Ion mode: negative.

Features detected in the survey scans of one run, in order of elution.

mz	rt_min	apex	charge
1167.887	16.53	2.2e1	-
588.428	16.53	1.8e1	-
740.352	16.55	6.0e1	-
523.350	16.55	4.5e1	-
1091.830	16.55	4.4e1	-
293.184	16.55	4.1e1	-
395.273	16.55	3.0e1	-
585.357	16.55	1.5e1	-
1106.869	16.56	6.6e1	1
1048.797	16.56	4.3e1	-
1195.858	16.56	2.3e1	-
114.940	16.57	2.9e1	-
986.805	16.57	2.2e1	-
1234.876	16.57	1.2e1	-
438.350	16.57	1.8e1	-
1089.828	16.58	3.9e1	-
551.253	16.58	3.6e1	-
698.512	16.58	3.2e1	-
925.239	16.58	2.9e1	-
889.696	16.58	2.2e1	-
846.624	16.59	4.4e1	-
953.801	16.59	3.0e1	-
1239.885	16.59	2.7e1	-
1173.839	16.59	1.7e1	-
1033.787	16.60	3.0e1	-
1064.808	16.60	3.0e1	-
903.705	16.61	5.7e1	-
199.857	16.61	5.2e1	-
481.341	16.61	4.0e1	-
806.620	16.61	3.7e1	-
692.570	16.61	1.6e1	-
783.439	16.61	1.6e1	-
123.906	16.61	1.5e1	-
614.472	16.62	6.8e1	-
1092.854	16.62	5.6e1	-
831.629	16.62	5.4e1	-
1148.873	16.62	4.2e1	-
997.805	16.62	3.9e1	-
1175.790	16.62	1.7e1	-
981.784	16.63	5.7e1	-
134.898	16.63	3.1e1	-
925.667	16.63	2.8e1	-
1158.879	16.63	2.7e1	-
184.873	16.63	2.5e1	-
1212.878	16.63	2.0e1	-
466.349	16.63	3.5e1	-
1035.771	16.63	2.2e1	-
1223.919	16.63	1.1e1	-
763.592	16.64	4.4e1	-
437.350	16.64	4.4e1	-
670.516	16.64	3.2e1	-
764.561	16.64	2.3e1	-
182.992	16.64	1.0e1	-
1090.845	16.65	3.2e1	-
1156.873	16.65	1.9e1	-
681.521	16.66	2.8e1	-
1102.842	16.66	2.1e1	-
1095.788	16.66	1.1e1	-
968.809	16.67	3.4e1	-
585.395	16.67	1.6e1	-
900.659	16.67	1.5e1	-
831.646	16.68	4.6e1	-
1063.802	16.68	3.8e1	-
1143.844	16.68	2.5e1	-
760.616	16.68	2.1e1	-
1191.836	16.68	1.7e1	-
925.243	16.68	2.8e1	-
409.290	16.68	2.8e1	-
1235.900	16.68	2.1e1	-
1092.870	16.69	5.9e1	-
113.931	16.69	4.6e1	-
395.265	16.69	3.2e1	-
627.456	16.69	3.1e1	-
1157.833	16.69	3.1e1	-
964.737	16.69	1.3e1	-
1118.845	16.70	3.4e1	-
917.691	16.70	3.0e1	-
1064.814	16.70	2.9e1	-
645.504	16.70	2.0e1	-
1147.885	16.71	6.4e1	-
1139.890	16.71	1.7e1	-
1057.764	16.71	1.5e1	-
943.703	16.72	3.2e1	-
134.902	16.72	2.8e1	-
125.903	16.72	1.3e1	-
1107.857	16.73	7.0e1	-
915.688	16.73	5.0e1	1
846.623	16.73	4.7e1	-
293.187	16.73	3.8e1	-
986.810	16.73	3.6e1	-
1088.848	16.73	1.8e1	-
926.238	16.73	1.7e1	-
982.807	16.74	4.2e1	-
1123.848	16.74	3.7e1	-
199.857	16.74	3.2e1	-
1159.858	16.74	2.0e1	-
1281.935	16.74	1.6e1	-
1023.701	16.74	1.1e1	-
1225.905	16.74	3.9e1	1
1077.761	16.74	3.9e1	-
1102.829	16.74	2.8e1	-
1104.871	16.74	2.8e1	-
628.453	16.74	2.6e1	-
1129.851	16.74	1.9e1	-
102.937	16.74	1.8e1	-
831.640	16.75	4.7e1	-
763.578	16.75	4.6e1	-
325.188	16.75	2.5e1	-
1142.846	16.75	2.5e1	-
1153.873	16.75	2.0e1	-
1067.783	16.75	1.7e1	-
1023.813	16.75	1.5e1	-
423.334	16.76	7.0e1	-
1033.790	16.76	6.0e1	-
713.504	16.76	4.7e1	-
1162.892	16.76	3.4e1	-
1297.968	16.76	2.5e1	-
789.596	16.76	2.0e1	-
1048.804	16.77	6.1e1	-
509.346	16.77	2.3e1	-
1103.842	16.78	4.3e1	-
641.433	16.78	2.4e1	-
1159.825	16.79	2.1e1	-
1172.825	16.79	1.9e1	-
714.521	16.79	1.7e1	-
944.702	16.79	1.6e1	-
144.924	16.79	3.2e1	-
1224.885	16.79	2.3e1	-
1059.768	16.79	1.7e1	-
1034.781	16.80	5.3e1	-
1196.901	16.80	4.2e1	-
481.328	16.80	3.0e1	-
1001.781	16.80	2.7e1	-
983.784	16.80	2.2e1	-
201.865	16.80	2.2e1	-
1028.816	16.80	1.8e1	-
485.290	16.81	3.8e1	-
923.684	16.81	3.4e1	-
1155.828	16.81	3.2e1	-
717.573	16.81	3.0e1	-
114.939	16.81	2.4e1	-
1138.862	16.81	2.3e1	-
713.183	16.81	2.3e1	-
136.897	16.81	1.5e1	-
921.701	16.82	2.4e1	-
293.181	16.83	4.5e1	-
859.588	16.83	2.6e1	-
1182.856	16.83	1.8e1	-
1063.804	16.84	6.0e1	-
909.719	16.84	5.3e1	-
1195.874	16.84	5.1e1	-
713.492	16.84	5.0e1	-
1035.781	16.84	4.7e1	-
1078.827	16.84	4.1e1	-
996.793	16.84	3.3e1	-
803.588	16.84	2.8e1	-
992.734	16.84	2.8e1	-
865.576	16.84	1.7e1	-
1117.856	16.85	6.2e1	-
968.800	16.85	4.5e1	-
1141.871	16.85	4.5e1	-
1162.877	16.85	3.7e1	-
395.270	16.85	3.7e1	-
1160.846	16.85	2.9e1	-
886.679	16.85	1.4e1	-
919.683	16.85	6.0e1	-
910.727	16.85	5.0e1	-
916.682	16.85	4.5e1	-
1115.842	16.85	3.9e1	-
144.928	16.85	3.6e1	-
1352.998	16.85	3.4e1	-
968.786	16.85	3.3e1	-
764.590	16.85	3.0e1	-
564.449	16.85	1.8e1	-
1072.803	16.85	1.8e1	-
655.507	16.86	6.9e1	-
1103.840	16.86	5.9e1	-
917.677	16.86	5.7e1	-
1123.866	16.86	5.7e1	-
1137.859	16.86	5.4e1	-
923.695	16.86	5.3e1	-
383.198	16.86	4.9e1	-
995.788	16.86	3.3e1	-
1253.905	16.86	2.9e1	-
1154.857	16.86	2.7e1	-
1127.847	16.86	2.6e1	-
1114.832	16.86	1.7e1	-
789.224	16.86	1.3e1	-
466.350	16.87	6.6e1	-
1103.860	16.87	6.1e1	1
479.339	16.87	6.0e1	-
806.630	16.87	5.9e1	-
699.520	16.87	5.8e1	-
613.468	16.87	5.4e1	-
712.515	16.87	4.6e1	-
759.627	16.87	3.8e1	-
925.245	16.87	3.0e1	-
861.602	16.87	2.8e1	-
872.665	16.87	2.7e1	-
1235.862	16.87	2.2e1	-
1172.841	16.87	2.1e1	-
1441.043	16.87	1.4e1	-
789.556	16.88	6.3e1	-
909.734	16.88	5.3e1	-
1151.855	16.88	4.8e1	-
801.614	16.88	4.8e1	-
1144.843	16.88	2.9e1	-
468.361	16.88	2.9e1	-
1297.964	16.88	2.8e1	-
1057.760	16.88	2.6e1	-
125.934	16.88	1.9e1	-
453.341	16.89	5.7e1	-
293.183	16.89	4.4e1	-
1102.843	16.89	3.5e1	-
920.693	16.89	3.4e1	-
1165.877	16.89	2.6e1	-
1026.825	16.89	1.4e1	-
1155.853	16.90	5.1e1	-
1131.857	16.90	5.0e1	-
1118.864	16.90	4.9e1	-
1239.918	16.90	4.6e1	-
871.667	16.90	4.3e1	-
1227.921	16.90	2.5e1	-
424.336	16.90	2.1e1	-
953.785	16.90	6.0e1	-
1137.879	16.90	4.2e1	-
557.365	16.90	3.7e1	-
1078.814	16.90	3.4e1	-
686.512	16.90	2.0e1	-
585.402	16.91	6.8e1	-
1151.838	16.91	3.6e1	-
1173.835	16.91	3.2e1	-
1012.811	16.91	2.9e1	-
495.320	16.91	2.8e1	-
1281.959	16.91	2.4e1	-
1179.884	16.92	2.1e1	-
1156.845	16.93	3.2e1	-
1066.783	16.93	3.0e1	-
1027.794	16.93	2.4e1	-
200.865	16.94	6.0e1	-
1129.842	16.94	3.2e1	-
764.599	16.94	2.9e1	-
1130.864	16.94	2.8e1	-
136.898	16.94	1.7e1	-
1225.910	16.95	4.4e1	-
924.705	16.95	3.9e1	-
1257.939	16.95	1.6e1	-
982.815	16.96	4.2e1	-
799.572	16.96	4.2e1	-
1297.942	16.96	2.5e1	-
890.725	16.96	2.3e1	-
681.511	16.96	2.2e1	-
1088.820	16.96	2.0e1	-
1195.876	16.96	6.2e1	-
986.819	16.96	5.2e1	-
1163.879	16.96	4.2e1	-
1238.883	16.96	1.5e1	-
297.158	16.96	1.4e1	-
806.643	16.97	4.8e1	-
1150.852	16.97	3.9e1	-
1132.856	16.97	3.9e1	-
1165.856	16.97	3.1e1	-
114.936	16.97	1.8e1	-
557.375	16.97	1.7e1	-
577.450	16.98	6.5e1	-
725.533	16.98	4.3e1	-
693.540	16.98	3.9e1	-
1180.879	16.98	2.3e1	-
923.733	16.99	5.1e1	-
1196.883	16.99	5.1e1	-
720.452	17.00	4.7e1	-
760.622	17.00	2.0e1	-
984.787	17.01	3.1e1	-
926.237	17.01	1.8e1	-
1311.971	17.01	1.7e1	-
577.457	17.01	7.3e1	-
764.591	17.01	4.3e1	-
890.707	17.01	2.1e1	-
763.586	17.02	5.3e1	-
899.674	17.02	2.9e1	-
1223.892	17.02	2.6e1	-
831.620	17.03	7.2e1	-
1150.884	17.03	6.0e1	-
801.601	17.03	4.3e1	-
759.607	17.03	4.2e1	-
931.685	17.03	4.2e1	1
1115.843	17.03	4.1e1	1
993.780	17.03	3.7e1	-
1353.000	17.03	3.6e1	-
1213.874	17.03	3.3e1	-
727.512	17.03	3.3e1	-
693.529	17.03	3.3e1	-
656.499	17.03	3.3e1	-
1224.871	17.03	2.3e1	-
1058.825	17.03	2.0e1	-
1108.862	17.04	6.9e1	-
904.695	17.04	6.7e1	-
1151.869	17.04	6.3e1	-
789.547	17.04	6.1e1	-
1197.921	17.04	6.0e1	1
1141.855	17.04	5.8e1	-
574.439	17.04	5.6e1	-
1011.809	17.04	5.5e1	1
1013.788	17.04	5.3e1	-
1179.850	17.04	4.9e1	-
968.819	17.04	4.9e1	-
845.621	17.04	4.6e1	-
995.784	17.04	4.6e1	-
671.517	17.04	4.5e1	-
1338.022	17.04	4.0e1	-
1159.854	17.04	4.0e1	-
1061.800	17.04	3.8e1	-
1124.835	17.04	3.7e1	-
1267.928	17.04	3.6e1	-
830.619	17.04	2.9e1	-
495.349	17.05	6.9e1	-
574.446	17.05	6.7e1	-
627.450	17.05	6.4e1	-
1157.855	17.05	5.7e1	-
1239.892	17.05	5.3e1	-
1211.895	17.05	4.7e1	-
641.442	17.05	4.3e1	-
913.717	17.05	4.1e1	-
1175.863	17.05	3.7e1	-
1027.786	17.05	3.6e1	-
1296.959	17.05	3.3e1	1
1355.016	17.05	2.7e1	-
1063.799	17.06	7.2e1	1
929.699	17.06	6.7e1	1
1077.800	17.06	5.8e1	-
1155.842	17.06	5.3e1	-
1352.023	17.06	4.5e1	-
713.511	17.06	4.1e1	-
1175.891	17.06	3.8e1	-
1152.843	17.06	3.8e1	1
1067.804	17.06	3.2e1	-
1075.804	17.06	3.0e1	-
712.517	17.06	2.8e1	-
123.907	17.06	1.7e1	-
113.929	17.07	6.9e1	-
1078.819	17.07	5.4e1	-
1118.838	17.07	5.1e1	-
1145.840	17.07	4.6e1	-
1209.870	17.07	3.8e1	-
395.268	17.07	3.1e1	-
1269.937	17.07	3.0e1	-
713.189	17.07	2.8e1	-
1104.867	17.07	6.1e1	-
822.609	17.07	3.4e1	-
909.736	17.09	5.6e1	-
482.339	17.09	4.4e1	-
642.460	17.09	2.7e1	-
909.726	17.10	5.0e1	-
1021.749	17.10	4.7e1	-
1295.914	17.10	3.3e1	-
533.339	17.10	2.6e1	-
1113.805	17.10	2.5e1	-
1142.854	17.11	5.8e1	-
1077.815	17.11	5.4e1	-
199.853	17.11	4.8e1	-
1152.876	17.11	2.8e1	-
925.697	17.11	2.5e1	-
1177.859	17.12	3.8e1	-
1159.871	17.12	3.5e1	-
1226.919	17.12	3.4e1	1
791.584	17.12	2.4e1	-
830.628	17.12	2.1e1	-
860.596	17.12	6.8e1	-
803.585	17.12	3.7e1	-
918.698	17.12	3.6e1	-
1061.818	17.12	3.0e1	-
1224.904	17.12	2.3e1	-
263.172	17.12	1.6e1	-
627.464	17.13	5.7e1	-
991.742	17.13	3.5e1	-
599.385	17.13	3.1e1	-
529.426	17.13	1.8e1	-
1137.876	17.14	6.3e1	-
1101.835	17.14	5.4e1	1
1196.864	17.14	5.2e1	-
909.755	17.14	5.1e1	-
1176.863	17.14	4.1e1	-
1070.798	17.14	3.7e1	-
925.245	17.14	3.1e1	-
1086.807	17.14	2.3e1	-
1011.802	17.15	4.9e1	1
711.517	17.15	4.4e1	-
977.715	17.15	3.2e1	-
822.630	17.15	2.6e1	-
125.933	17.15	2.2e1	-
1103.834	17.16	6.6e1	-
1063.814	17.16	5.6e1	-
1069.774	17.16	4.8e1	-
1234.841	17.16	2.4e1	-
409.279	17.16	2.1e1	-
1299.960	17.16	1.6e1	-
1064.810	17.17	6.2e1	-
485.292	17.17	4.7e1	-
574.431	17.17	3.6e1	-
1171.847	17.17	3.5e1	-
